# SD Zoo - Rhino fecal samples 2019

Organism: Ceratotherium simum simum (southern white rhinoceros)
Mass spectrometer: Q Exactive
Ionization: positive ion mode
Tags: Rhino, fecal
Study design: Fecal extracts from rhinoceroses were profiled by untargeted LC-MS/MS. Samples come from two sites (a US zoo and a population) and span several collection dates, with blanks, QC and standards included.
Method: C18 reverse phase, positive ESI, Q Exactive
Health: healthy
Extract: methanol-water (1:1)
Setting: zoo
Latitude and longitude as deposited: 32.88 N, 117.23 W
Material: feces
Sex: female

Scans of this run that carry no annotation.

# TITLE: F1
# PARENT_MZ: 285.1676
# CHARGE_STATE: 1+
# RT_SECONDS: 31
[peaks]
285.1680	100.0
239.1419	5.2
169.0972	6.9
164.9203	7.0
153.0406	10.5
110.0598	4.6
94.0255	4.5
86.0963	6.6
84.0807	7.7
76.8772	5.5
70.0655	10.2
54.0802	3.6

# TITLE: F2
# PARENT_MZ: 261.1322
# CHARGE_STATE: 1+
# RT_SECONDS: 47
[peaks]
261.1304	100.0
255.8490	6.8
176.1571	7.8
135.1206	6.4
132.1019	11.2
86.0964	16.7

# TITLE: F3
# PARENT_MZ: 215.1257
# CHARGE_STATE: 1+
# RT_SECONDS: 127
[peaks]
215.1255	100.0
204.9336	7.3
194.9494	6.4
176.9384	14.8
158.9284	11.8
157.0262	94.0
124.0766	5.9
84.9598	22.8
74.9206	4.7
60.9592	4.2

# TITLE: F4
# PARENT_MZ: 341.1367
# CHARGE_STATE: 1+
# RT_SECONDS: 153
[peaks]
341.1354	100.0
265.0859	7.4
245.9020	5.2
237.0905	6.1

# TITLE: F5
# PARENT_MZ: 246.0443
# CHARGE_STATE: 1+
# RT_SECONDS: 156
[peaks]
241.0390	53.9
229.0654	5.5
223.0282	100.0
205.0175	16.2
60.0470	4.3

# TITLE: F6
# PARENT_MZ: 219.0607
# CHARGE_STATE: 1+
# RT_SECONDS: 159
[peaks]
219.0609	100.0
209.0770	12.5
201.0514	7.0
186.0442	6.6
175.0740	9.3
173.1319	4.2
173.0612	4.8
172.9527	5.2
159.1172	7.0
135.1168	3.5
131.0860	4.1
83.0860	3.5

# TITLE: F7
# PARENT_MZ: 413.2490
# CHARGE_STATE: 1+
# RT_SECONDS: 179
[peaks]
413.2525	100.0
392.2033	4.2
361.8295	5.0
206.2549	4.2
195.0994	5.3
51.9031	3.5

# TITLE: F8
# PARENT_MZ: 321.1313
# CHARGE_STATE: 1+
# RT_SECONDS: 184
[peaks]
321.1317	100.0
317.1285	7.3
303.1288	5.0
299.1166	14.6
289.8180	3.2
240.1095	3.7
239.1065	7.4
167.2089	3.2
133.0642	6.6
107.0494	4.4
58.9944	3.0
53.9630	2.9

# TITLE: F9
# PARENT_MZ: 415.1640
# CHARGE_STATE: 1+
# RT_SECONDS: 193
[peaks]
415.1639	28.8
268.0858	1.7
264.0840	3.0
263.0805	53.2
246.0736	4.2
245.0698	100.0
227.0590	26.2
209.0483	2.2
189.0438	1.3
171.0329	1.4

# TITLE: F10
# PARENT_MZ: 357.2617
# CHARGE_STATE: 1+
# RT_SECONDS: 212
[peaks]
357.2614	100.0
325.1086	19.2
315.1204	8.4
307.0983	7.8
297.1115	8.0
295.0979	6.2
255.1027	6.1
210.1987	6.2
209.0787	11.7
204.0667	8.2
203.0702	19.6
167.0709	5.9
137.0583	9.9
123.0423	5.5

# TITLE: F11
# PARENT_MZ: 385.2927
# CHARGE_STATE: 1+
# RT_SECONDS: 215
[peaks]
385.2929	100.0
367.1777	5.0
354.1775	3.2
303.0589	2.8
245.7820	2.9
123.0420	5.3
115.0540	2.7
84.0454	2.7

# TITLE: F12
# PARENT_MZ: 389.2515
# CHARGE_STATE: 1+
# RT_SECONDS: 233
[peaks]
389.2505	100.0
151.5714	7.4
132.4351	6.6
119.7295	6.7
81.0698	8.3
66.5564	6.2
66.5202	5.4
60.3883	7.2

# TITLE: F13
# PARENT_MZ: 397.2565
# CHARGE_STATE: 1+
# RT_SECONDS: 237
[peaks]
397.2587	100.0
379.2483	7.4
209.0783	17.0
195.1003	8.7
123.0415	10.7
84.0810	5.6

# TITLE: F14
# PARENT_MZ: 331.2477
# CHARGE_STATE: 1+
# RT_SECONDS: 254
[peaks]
316.0562	28.2
315.0498	100.0
270.0527	22.0
224.1833	13.7
190.1940	14.8
67.0546	12.9

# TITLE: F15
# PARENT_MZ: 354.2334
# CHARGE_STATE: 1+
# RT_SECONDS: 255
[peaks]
354.2332	100.0
335.2321	19.0
295.1024	11.8
289.3516	11.0
195.0995	10.7
137.0595	13.8
123.0413	10.3
91.0540	10.6
81.9032	9.7
81.0703	14.8
75.0926	9.9

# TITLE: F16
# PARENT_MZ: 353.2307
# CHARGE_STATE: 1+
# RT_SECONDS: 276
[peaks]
353.2302	100.0
186.7833	5.4
153.9248	6.7
151.1068	5.4

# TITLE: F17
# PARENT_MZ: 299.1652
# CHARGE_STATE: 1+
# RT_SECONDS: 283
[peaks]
299.1655	100.0
255.1317	15.7
76.8992	6.3
63.0028	4.8

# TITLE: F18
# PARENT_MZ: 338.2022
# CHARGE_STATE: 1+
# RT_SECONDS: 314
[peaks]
338.2029	100.0
333.1602	35.1
315.1465	33.7
230.1104	19.2
67.0765	15.4

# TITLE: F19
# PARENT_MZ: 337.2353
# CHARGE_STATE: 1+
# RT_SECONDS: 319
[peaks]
337.2346	100.0
158.0152	6.7
136.0527	16.2
64.9777	5.7
61.8980	5.1

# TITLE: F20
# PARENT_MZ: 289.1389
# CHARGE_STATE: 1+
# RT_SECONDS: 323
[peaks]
289.1394	100.0
220.9346	16.5
90.9768	68.8

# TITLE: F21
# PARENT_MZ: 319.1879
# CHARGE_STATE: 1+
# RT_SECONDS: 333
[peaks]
319.1889	100.0
229.8873	6.6
122.0499	6.6
56.9074	5.9

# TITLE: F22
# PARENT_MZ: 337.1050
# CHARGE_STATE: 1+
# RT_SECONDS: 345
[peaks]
337.1047	100.0
325.8260	4.0
241.9483	3.9
216.9324	3.6
214.9618	4.9
155.8455	3.9
123.0415	6.2
110.8826	4.2
87.9088	3.6
64.9777	4.0

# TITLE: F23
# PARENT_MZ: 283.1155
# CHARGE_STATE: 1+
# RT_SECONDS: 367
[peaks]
283.1155	87.7
209.0787	48.3
201.1638	67.7
189.1639	90.6
173.1325	57.3
161.1321	43.5
159.1175	52.3
149.1322	71.5
147.1165	74.0
135.1167	100.0
131.0844	49.6
121.1013	67.4
119.0857	54.8
95.0857	97.0

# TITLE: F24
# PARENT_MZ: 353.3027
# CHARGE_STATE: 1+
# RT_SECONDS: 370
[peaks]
353.3034	100.0
237.1103	10.0
181.0840	16.6
137.0577	6.4
123.0420	18.5

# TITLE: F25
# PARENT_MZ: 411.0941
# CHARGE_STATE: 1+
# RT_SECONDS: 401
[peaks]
411.0940	100.0
179.0689	4.8
151.9541	3.6
149.0961	11.7
123.0421	4.6
117.9278	4.2
89.0600	4.6

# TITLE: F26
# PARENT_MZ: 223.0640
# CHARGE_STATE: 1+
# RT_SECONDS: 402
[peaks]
223.0639	100.0
201.1132	91.1
175.8779	80.2
120.1566	79.2

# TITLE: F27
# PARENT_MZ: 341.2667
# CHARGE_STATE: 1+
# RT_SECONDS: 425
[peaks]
341.2668	100.0
209.0781	6.2
181.0831	3.7
137.0577	7.1
123.0422	6.4

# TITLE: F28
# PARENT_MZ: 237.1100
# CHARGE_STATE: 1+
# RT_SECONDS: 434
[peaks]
237.1100	100.0
180.1106	6.1
179.1065	8.7
179.0678	45.4
172.9892	10.0
144.0172	6.9
144.0065	8.3
134.8768	6.6
123.0420	17.3
120.0795	5.9
95.0857	7.3
80.1069	5.5

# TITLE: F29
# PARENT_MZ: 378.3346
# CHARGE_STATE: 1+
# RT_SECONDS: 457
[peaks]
378.3349	100.0
339.7446	5.8
300.7360	5.7
300.3752	5.4
189.9502	6.0
131.8335	5.6

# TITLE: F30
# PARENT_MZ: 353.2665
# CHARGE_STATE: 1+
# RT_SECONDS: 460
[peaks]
353.2669	100.0
223.0948	8.1
209.0790	12.4
193.0827	11.3
192.9747	6.9
181.0845	19.2
123.0417	20.4
107.1453	6.2
90.9768	17.7
80.9482	12.9

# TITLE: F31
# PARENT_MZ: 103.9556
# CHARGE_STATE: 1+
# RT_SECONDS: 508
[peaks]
62.9295	100.0
58.0657	15.7

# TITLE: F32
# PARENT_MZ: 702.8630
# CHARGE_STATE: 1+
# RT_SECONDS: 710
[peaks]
601.6099	1.7
571.3199	1.6
498.1704	1.4
430.9171	2.0
362.9265	13.2
294.9398	3.5
227.9564	2.6
226.9516	100.0
158.9643	57.3
142.1612	1.5
90.9767	51.3

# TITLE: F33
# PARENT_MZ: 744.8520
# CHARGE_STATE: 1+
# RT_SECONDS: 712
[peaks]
404.9143	8.3
348.8443	5.8
336.9275	33.1
226.9526	7.0
200.9521	100.0
91.8639	6.3
70.0137	5.6
64.9779	56.8

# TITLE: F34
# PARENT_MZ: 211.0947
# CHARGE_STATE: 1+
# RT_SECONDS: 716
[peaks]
211.0947	17.3
187.9946	12.1
169.9845	5.0
153.0523	8.5
137.9676	33.4
123.0416	7.2
120.9654	6.0
119.9572	100.0
117.9596	4.5
105.9284	3.0
96.0053	3.1
86.9705	2.8
64.9779	13.5

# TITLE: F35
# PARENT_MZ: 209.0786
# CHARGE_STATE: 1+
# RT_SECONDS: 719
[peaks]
209.0788	12.0
204.9580	18.4
185.9969	19.0
167.9864	7.3
158.9861	4.7
149.0600	4.6
143.9972	9.1
135.9701	44.5
118.9676	3.9
117.9596	100.0
116.9617	2.6
115.9644	3.7
102.9702	6.2
84.9598	32.4

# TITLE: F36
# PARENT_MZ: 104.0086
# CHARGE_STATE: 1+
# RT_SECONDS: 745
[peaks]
99.0033	5.2
97.0077	100.0
84.9597	3.2
78.9973	17.0
62.9295	1.6
60.9869	6.8
58.0657	1.6
56.9653	1.6
